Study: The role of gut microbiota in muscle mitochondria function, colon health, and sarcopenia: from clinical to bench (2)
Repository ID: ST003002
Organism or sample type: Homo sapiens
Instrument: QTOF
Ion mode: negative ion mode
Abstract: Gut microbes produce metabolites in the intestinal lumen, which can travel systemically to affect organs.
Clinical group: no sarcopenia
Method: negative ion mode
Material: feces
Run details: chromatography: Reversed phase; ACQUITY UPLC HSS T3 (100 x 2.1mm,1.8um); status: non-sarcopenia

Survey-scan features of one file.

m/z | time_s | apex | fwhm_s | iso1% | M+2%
257.175 | 422 | 2.1e3 | 3 | 21 | -
315.253 | 423 | 1.4e3 | 3 | - | -
498.288 | 424 | 3.3e3 | 4 | - | -
391.285 | 424 | 7.3e4 | 3 | 16 | 2
783.577 | 424 | 5.5e4 | 2 | 40 | 7
451.306 | 424 | 3.9e4 | 3 | 20 | 3
427.261 | 424 | 3.4e4 | 3 | 17 | 22
61.989 | 424 | 5.7e3 | 5 | - | -
476.262 | 424 | 3.1e3 | 3 | 27 | -
552.125 | 424 | 2.2e3 | 4 | 31 | 102
449.243 | 424 | 2.0e3 | 4 | 26 | -
454.280 | 424 | 1.8e3 | 3 | 27 | -
799.570 | 424 | 1.3e3 | 3 | 55 | -
197.808 | 425 | 7.4e3 | 71 | - | -
162.839 | 425 | 2.9e3 | 71 | - | -
199.805 | 425 | 3.4e3 | 71 | - | -
448.306 | 429 | 4.0e3 | 3 | 28 | -
982.987 | 429 | 1.8e3 | 608 | - | -
589.301 | 429 | 1.9e3 | 4 | 38 | -
591.317 | 430 | 2.5e3 | 3 | 37 | -
293.175 | 430 | 1.7e3 | 4 | - | -
556.330 | 431 | 4.1e3 | 4 | - | -
389.269 | 435 | 4.2e3 | 3 | 26 | -
157.123 | 435 | 2.2e3 | 26 | - | -
219.977 | 436 | 2.8e3 | 69 | - | -
215.165 | 438 | 7.1e3 | 20 | - | -
556.330 | 439 | 6.6e3 | 4 | 28 | 8
554.347 | 440 | 1.3e3 | 3 | 33 | -
211.946 | 441 | 1.4e3 | 17 | - | -
217.003 | 442 | 3.7e3 | 69 | - | -
213.149 | 443 | 1.7e3 | 47 | - | -
245.895 | 444 | 2.5e3 | 20 | - | -
225.926 | 444 | 2.1e3 | 59 | - | -
243.899 | 445 | 7.1e3 | 20 | - | -
209.949 | 445 | 1.1e4 | 17 | 13 | -
391.285 | 449 | 3.2e4 | 3 | 18 | 2
451.305 | 449 | 1.3e4 | 3 | 20 | 3
427.261 | 449 | 8.7e3 | 3 | 22 | 26
783.575 | 449 | 6.2e3 | 2 | 42 | 10
476.261 | 449 | 1.4e3 | 3 | 32 | -
554.122 | 449 | 1.3e3 | 3 | 28 | -
552.123 | 449 | 1.3e3 | 3 | - | -
471.241 | 449 | 1.9e3 | 7 | 25 | -
781.559 | 450 | 2.7e3 | 2 | 45 | -
389.269 | 450 | 1.4e4 | 3 | 19 | -
449.290 | 450 | 4.9e3 | 3 | 24 | -
425.245 | 450 | 2.4e3 | 3 | 27 | -
436.336 | 455 | 1.4e3 | 3 | - | -
239.128 | 456 | 1.5e3 | 3 | - | -
424.246 | 458 | 5.4e3 | 3 | 19 | -
389.268 | 459 | 1.4e3 | 3 | 29 | -
222.952 | 459 | 1.7e3 | 60 | - | -
209.949 | 461 | 1.2e4 | 33 | 14 | 14
157.123 | 461 | 4.4e3 | 3 | 10 | -
197.906 | 461 | 2.0e3 | 34 | - | -
473.217 | 463 | 4.1e3 | 3 | 26 | -
449.172 | 464 | 1.5e3 | 3 | 18 | 34
313.238 | 464 | 6.3e3 | 3 | 15 | -
437.340 | 464 | 1.4e3 | 4 | 31 | -
436.336 | 465 | 2.5e3 | 3 | - | -
313.238 | 470 | 2.3e3 | 3 | 23 | -
245.895 | 473 | 3.0e3 | 33 | - | -
171.139 | 473 | 2.6e3 | 33 | - | -
243.899 | 476 | 8.1e3 | 33 | - | -
229.181 | 476 | 4.6e3 | 35 | - | -
227.165 | 477 | 1.4e3 | 35 | - | -
453.231 | 479 | 2.3e4 | 5 | 23 | 5
438.261 | 479 | 8.5e3 | 3 | 17 | -
185.154 | 484 | 1.5e3 | 10 | - | -
452.309 | 486 | 5.1e3 | 6 | 18 | -
476.262 | 486 | 3.5e3 | 5 | 25 | -
783.578 | 487 | 3.4e5 | 3 | 52 | 10
391.285 | 487 | 6.0e4 | 6 | 16 | 2
427.262 | 487 | 5.8e4 | 4 | 15 | 22
805.558 | 487 | 9.9e3 | 3 | 42 | 9
454.279 | 487 | 3.1e3 | 4 | 23 | -
491.210 | 487 | 6.3e4 | 2 | 26 | 5
552.125 | 487 | 1.8e3 | 5 | 26 | 84
161.914 | 487 | 1.7e3 | 4 | - | -
489.214 | 487 | 1.6e3 | 3 | 26 | -
216.880 | 487 | 1.6e3 | 41 | - | -
451.306 | 488 | 2.6e4 | 6 | - | -
61.989 | 488 | 5.9e3 | 6 | - | -
115.921 | 488 | 2.6e3 | 5 | - | -
134.894 | 488 | 1.7e4 | 6 | - | -
136.892 | 488 | 5.3e3 | 7 | - | -
438.262 | 489 | 2.0e4 | 3 | 16 | 3
217.003 | 492 | 2.8e3 | 11 | - | -
197.906 | 494 | 1.6e3 | 6 | - | -
209.949 | 494 | 8.0e3 | 5 | 13 | 16
243.899 | 494 | 6.6e3 | 6 | - | -
245.895 | 494 | 2.6e3 | 5 | - | -
219.977 | 494 | 2.2e3 | 11 | - | -
225.926 | 495 | 1.4e3 | 8 | - | -
118.919 | 497 | 3.3e3 | 127 | - | -
783.575 | 497 | 2.2e3 | 2 | 48 | -
391.285 | 498 | 2.9e4 | 3 | 19 | 2
427.261 | 498 | 8.8e3 | 3 | 22 | 25
454.279 | 498 | 1.6e3 | 3 | 33 | -
476.274 | 498 | 2.7e3 | 3 | 24 | -
536.261 | 501 | 2.3e4 | 3 | 45 | 12
135.895 | 501 | 1.7e3 | 9 | - | -
436.337 | 501 | 1.7e5 | 3 | 38 | 6
499.332 | 501 | 8.7e4 | 3 | 36 | 7
873.679 | 501 | 2.5e4 | 2 | 85 | 31
550.328 | 501 | 3.8e3 | 3 | 43 | 11
472.312 | 501 | 3.2e3 | 4 | 44 | 37
521.313 | 501 | 2.4e3 | 5 | - | -
522.317 | 501 | 1.3e3 | 4 | 32 | -
225.926 | 507 | 1.3e3 | 18 | - | -
243.196 | 509 | 2.8e3 | 16 | - | -
185.154 | 509 | 2.4e3 | 14 | - | -
449.326 | 509 | 2.2e3 | 3 | 25 | -
515.303 | 512 | 1.4e3 | 5 | 31 | -
197.906 | 514 | 1.9e3 | 41 | - | -
209.949 | 514 | 7.3e3 | 16 | - | -
552.202 | 521 | 1.7e3 | 4 | 39 | -
452.277 | 521 | 2.9e4 | 3 | 15 | 3
243.899 | 525 | 9.3e3 | 41 | - | -
245.895 | 525 | 3.1e3 | 42 | - | -
480.308 | 526 | 1.3e3 | 4 | - | -
554.345 | 526 | 5.8e3 | 4 | 27 | 6
557.319 | 526 | 3.8e3 | 4 | 28 | -
530.300 | 526 | 2.4e3 | 4 | 25 | 30
612.259 | 526 | 1.7e3 | 4 | 39 | -
271.227 | 527 | 5.3e3 | 3 | 17 | -
239.067 | 530 | 1.3e3 | 6 | - | -
295.227 | 533 | 4.2e3 | 3 | 17 | -
146.966 | 538 | 1.6e3 | 117 | - | -
478.292 | 539 | 2.6e3 | 4 | 25 | -
199.170 | 543 | 1.8e3 | 35 | 17 | -
257.212 | 543 | 1.4e3 | 35 | - | -
297.243 | 545 | 5.5e3 | 3 | 20 | -
321.242 | 546 | 1.6e3 | 3 | - | -
117.929 | 553 | 5.0e3 | 176 | - | -
116.929 | 555 | 5.4e4 | 175 | - | -
297.243 | 555 | 1.6e4 | 3 | 16 | -
333.218 | 555 | 1.4e3 | 3 | - | -
351.253 | 566 | 1.4e3 | 4 | - | -
213.186 | 571 | 1.2e3 | 35 | - | -
199.170 | 573 | 2.1e3 | 3 | - | -
205.159 | 575 | 1.9e3 | 3 | - | -
249.186 | 577 | 3.8e4 | 3 | 13 | -
331.188 | 577 | 1.4e3 | 3 | - | -
295.227 | 578 | 1.4e3 | 6 | - | -
381.260 | 590 | 1.3e3 | 6 | 25 | -
299.259 | 590 | 1.0e5 | 4 | 13 | 1
132.900 | 590 | 1.9e3 | 4 | - | -
134.895 | 591 | 6.2e4 | 4 | - | -
335.235 | 591 | 1.2e4 | 4 | 15 | 29
384.236 | 591 | 2.3e3 | 5 | 25 | -
137.892 | 591 | 1.4e3 | 5 | - | -
297.243 | 605 | 1.1e4 | 3 | 17 | -
389.245 | 624 | 3.4e3 | 3 | 23 | 28
413.289 | 624 | 3.0e3 | 3 | 22 | -
277.217 | 630 | 9.8e3 | 4 | 17 | -
283.263 | 634 | 1.6e3 | 9 | 24 | -
234.819 | 658 | 2.0e3 | 27 | 24 | -
134.895 | 662 | 1.3e5 | 5 | - | -
136.891 | 662 | 3.5e4 | 5 | 8 | -
135.895 | 662 | 8.5e3 | 5 | - | -
132.900 | 662 | 3.7e3 | 5 | - | -
116.928 | 663 | 5.9e4 | 3 | - | -
158.939 | 663 | 4.8e4 | 3 | 9 | 2
99.926 | 663 | 1.8e4 | 4 | 9 | 3
379.157 | 663 | 1.5e4 | 2 | 23 | -
429.194 | 663 | 4.0e3 | 2 | 23 | -
114.949 | 663 | 3.9e3 | 4 | 10 | -
114.934 | 663 | 2.1e3 | 4 | - | -
365.245 | 663 | 2.0e3 | 3 | - | -
216.853 | 663 | 1.7e3 | 3 | 20 | -
391.260 | 663 | 1.4e3 | 2 | - | -
156.944 | 663 | 1.4e3 | 4 | - | -
279.232 | 663 | 2.5e3 | 6 | - | -
115.921 | 664 | 1.0e4 | 30 | - | -
161.914 | 664 | 6.9e3 | 31 | - | -
465.303 | 687 | 1.3e3 | 21 | - | -
255.232 | 694 | 1.5e3 | 6 | 25 | -
1033.988 | 698 | 4.1e5 | 430 | - | -
134.894 | 702 | 4.6e4 | 7 | 8 | 28
132.900 | 702 | 1.4e3 | 12 | - | -
114.949 | 703 | 1.8e3 | 6 | - | -
116.928 | 703 | 3.1e4 | 4 | - | -
158.939 | 703 | 2.2e4 | 5 | 11 | 3
381.172 | 703 | 1.5e4 | 2 | 28 | 5
114.934 | 703 | 1.5e3 | 6 | - | -
281.247 | 704 | 3.3e3 | 14 | 22 | -
1034.990 | 706 | 7.7e4 | 330 | - | -
1035.990 | 711 | 6.6e3 | 315 | - | -
393.892 | 711 | 1.4e3 | 182 | - | -
154.973 | 714 | 6.4e3 | 188 | - | -
248.960 | 715 | 8.8e3 | 173 | - | -
362.939 | 715 | 4.9e3 | 188 | - | -
113.989 | 718 | 1.8e3 | 166 | - | -
68.996 | 720 | 9.0e3 | 182 | - | -
498.914 | 720 | 2.7e3 | 200 | - | -
384.934 | 720 | 2.2e3 | 163 | - | -
112.986 | 721 | 1.2e5 | 173 | - | -
378.917 | 722 | 2.5e3 | 152 | - | -
116.929 | 724 | 1.1e5 | 2 | - | -
158.939 | 724 | 2.4e4 | 3 | 9 | 2
99.926 | 724 | 1.5e4 | 3 | 10 | -
117.929 | 724 | 8.6e3 | 3 | - | -
114.934 | 724 | 3.4e3 | 3 | - | -
146.966 | 724 | 2.8e3 | 2 | - | -
118.927 | 724 | 2.1e3 | 2 | - | -
114.949 | 724 | 1.7e3 | 3 | - | -
143.991 | 725 | 2.8e3 | 2 | - | -
61.989 | 725 | 2.1e3 | 2 | - | -
101.002 | 725 | 1.3e3 | 4 | - | -
141.017 | 726 | 1.3e5 | 2 | 3 | -
417.321 | 726 | 4.1e4 | 4 | 16 | 2
59.015 | 726 | 2.0e4 | 2 | - | -
305.022 | 726 | 1.7e4 | 2 | 6 | -
387.025 | 726 | 1.5e4 | 2 | - | -
223.020 | 726 | 8.4e3 | 2 | - | -
469.028 | 726 | 6.4e3 | 2 | - | -
551.030 | 726 | 4.0e3 | 2 | - | -
194.988 | 726 | 2.3e3 | 3 | - | -
363.251 | 726 | 2.1e3 | 3 | - | -
281.247 | 726 | 3.2e3 | 4 | 24 | -
118.919 | 727 | 4.4e4 | 2 | - | -
102.923 | 727 | 2.0e3 | 2 | - | -
381.008 | 727 | 1.6e3 | 2 | - | -
299.005 | 728 | 4.1e3 | 8 | - | -
393.276 | 728 | 3.5e3 | 2 | 22 | 28
283.028 | 728 | 2.9e3 | 2 | - | -
201.025 | 728 | 2.5e4 | 3 | 13 | 9
343.037 | 728 | 9.0e3 | 2 | 33 | 30
441.017 | 728 | 1.4e3 | 2 | - | -
359.014 | 729 | 1.6e4 | 3 | 18 | 12
501.024 | 729 | 1.6e3 | 2 | 29 | -
674.990 | 729 | 1.3e3 | 3 | 32 | -
378.983 | 729 | 4.2e3 | 4 | - | -
517.002 | 729 | 3.8e3 | 3 | 33 | 25
217.003 | 730 | 1.7e5 | 6 | 4 | 1
374.992 | 730 | 6.3e4 | 3 | 6 | 10
532.980 | 730 | 1.7e4 | 3 | 10 | 9
690.969 | 730 | 4.5e3 | 3 | 19 | 14
456.994 | 730 | 2.9e3 | 6 | 16 | -
614.982 | 730 | 2.3e3 | 4 | 20 | 24
220.995 | 730 | 1.9e3 | 7 | - | -
708.941 | 730 | 1.4e3 | 3 | - | -
536.972 | 730 | 1.3e3 | 3 | - | -
772.971 | 730 | 1.3e3 | 3 | 19 | 27
173.013 | 730 | 8.2e3 | 5 | 6 | -
392.964 | 730 | 6.3e3 | 4 | 19 | 37
550.952 | 730 | 3.2e3 | 4 | 15 | 48
234.975 | 731 | 1.6e4 | 6 | 8 | 37
410.936 | 731 | 4.0e3 | 4 | 15 | 58
210.930 | 732 | 1.4e3 | 9 | - | -
980.013 | 733 | 2.1e3 | 13 | - | -
219.977 | 738 | 2.7e3 | 11 | - | -
146.966 | 738 | 1.4e3 | 6 | - | -
192.958 | 739 | 2.6e3 | 10 | - | -
143.868 | 740 | 1.5e3 | 4 | - | -
255.821 | 741 | 2.8e3 | 2 | - | -
257.819 | 741 | 2.3e3 | 2 | - | -
155.865 | 741 | 1.8e3 | 9 | - | -
153.868 | 742 | 2.5e3 | 9 | - | -
162.839 | 742 | 1.3e4 | 20 | - | -
164.837 | 742 | 4.4e3 | 20 | - | -
134.894 | 742 | 3.8e3 | 11 | - | -
197.808 | 743 | 3.6e4 | 20 | - | -
195.811 | 743 | 3.0e4 | 20 | - | -
199.805 | 743 | 1.6e4 | 20 | - | -
114.934 | 743 | 3.7e3 | 13 | - | -
118.927 | 743 | 2.5e3 | 12 | - | -
201.802 | 743 | 2.2e3 | 21 | - | -
136.892 | 743 | 1.5e3 | 9 | - | -
116.929 | 743 | 1.3e5 | 11 | - | -
99.926 | 743 | 1.9e4 | 11 | 11 | -
117.929 | 743 | 1.1e4 | 11 | - | -
209.949 | 745 | 4.7e3 | 5 | 17 | 17
243.899 | 745 | 2.9e3 | 4 | - | -
225.926 | 745 | 2.0e3 | 15 | - | -
222.952 | 745 | 1.3e3 | 15 | - | -
217.003 | 748 | 2.6e3 | 13 | - | -
198.907 | 753 | 1.3e3 | 17 | - | -
221.850 | 755 | 2.8e3 | 14 | - | -
219.851 | 756 | 3.0e3 | 15 | - | -
141.868 | 757 | 2.1e3 | 12 | - | -
197.903 | 759 | 1.6e3 | 37 | - | -
292.895 | 763 | 2.5e3 | 19 | - | -
330.842 | 763 | 1.8e3 | 16 | - | -
216.909 | 763 | 3.9e3 | 21 | - | -
98.957 | 764 | 2.4e4 | 17 | - | -
232.874 | 764 | 3.0e3 | 19 | - | -
254.949 | 764 | 1.9e3 | 22 | - | -
254.856 | 765 | 2.0e3 | 26 | - | -
151.887 | 765 | 1.5e3 | 23 | - | -
96.961 | 765 | 8.5e5 | 17 | - | -
79.958 | 765 | 3.5e4 | 17 | - | -
194.928 | 765 | 7.3e3 | 23 | 4 | -
97.960 | 766 | 3.6e3 | 19 | - | -
81.954 | 766 | 1.5e3 | 16 | - | -
167.882 | 769 | 1.7e3 | 36 | - | -
247.839 | 770 | 4.2e3 | 25 | - | -
